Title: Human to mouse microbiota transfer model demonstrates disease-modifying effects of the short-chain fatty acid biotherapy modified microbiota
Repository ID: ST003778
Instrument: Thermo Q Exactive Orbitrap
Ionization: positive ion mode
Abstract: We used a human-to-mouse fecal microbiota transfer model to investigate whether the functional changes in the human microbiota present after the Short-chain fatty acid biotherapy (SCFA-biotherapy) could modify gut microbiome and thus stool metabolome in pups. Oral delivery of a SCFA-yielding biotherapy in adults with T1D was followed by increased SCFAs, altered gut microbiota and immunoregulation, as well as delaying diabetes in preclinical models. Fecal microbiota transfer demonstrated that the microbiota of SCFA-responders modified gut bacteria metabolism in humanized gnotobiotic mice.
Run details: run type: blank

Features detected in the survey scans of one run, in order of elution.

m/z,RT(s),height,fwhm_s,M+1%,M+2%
906.7759,572,1.4e5,18,-,-
413.8611,572,9.9e4,8,-,-
413.7916,573,1.4e5,44,-,-
206.1551,573,1.3e5,49,-,-
210.1134,573,1.3e5,93,-,-
432.1860,573,1.0e5,22,-,-
158.0971,573,9.2e4,8,-,-
202.1080,573,8.5e4,24,-,-
822.7952,573,1.0e5,54,-,-
360.1827,573,1.0e5,29,-,-
685.8299,573,1.0e5,15,-,-
120.1022,573,9.1e4,15,-,-
862.8115,574,1.2e5,22,-,-
211.1085,574,1.0e5,17,-,-
86.0966,574,8.6e4,7,-,-
592.8318,575,1.3e5,23,-,-
130.9581,575,9.5e4,23,-,-
769.8116,575,9.5e4,17,-,-
280.1657,575,9.4e4,10,-,-
277.7317,575,9.3e4,13,-,-
203.9565,575,8.9e4,8,-,-
442.9025,578,1.4e5,76,-,-
1136.7437,578,1.1e5,9,-,-
146.1180,578,9.4e4,39,-,-
319.8963,578,8.5e4,8,-,-
801.8136,579,1.3e5,20,-,-
244.1296,579,1.1e5,54,-,-
172.1702,579,1.1e5,43,-,-
1030.7774,579,1.1e5,44,-,-
183.0657,580,1.1e5,24,-,-
227.1526,582,1.0e5,6,-,-
254.1028,583,1.9e5,114,-,-
350.2679,583,1.5e5,25,-,-
166.1080,583,1.2e5,84,-,-
601.8482,583,1.0e5,20,-,-
579.8649,583,8.6e4,13,-,-
212.1236,584,1.7e5,8,-,-
185.1291,584,1.1e5,44,-,-
105.9539,584,8.8e4,27,-,-
453.4101,585,1.4e5,19,-,-
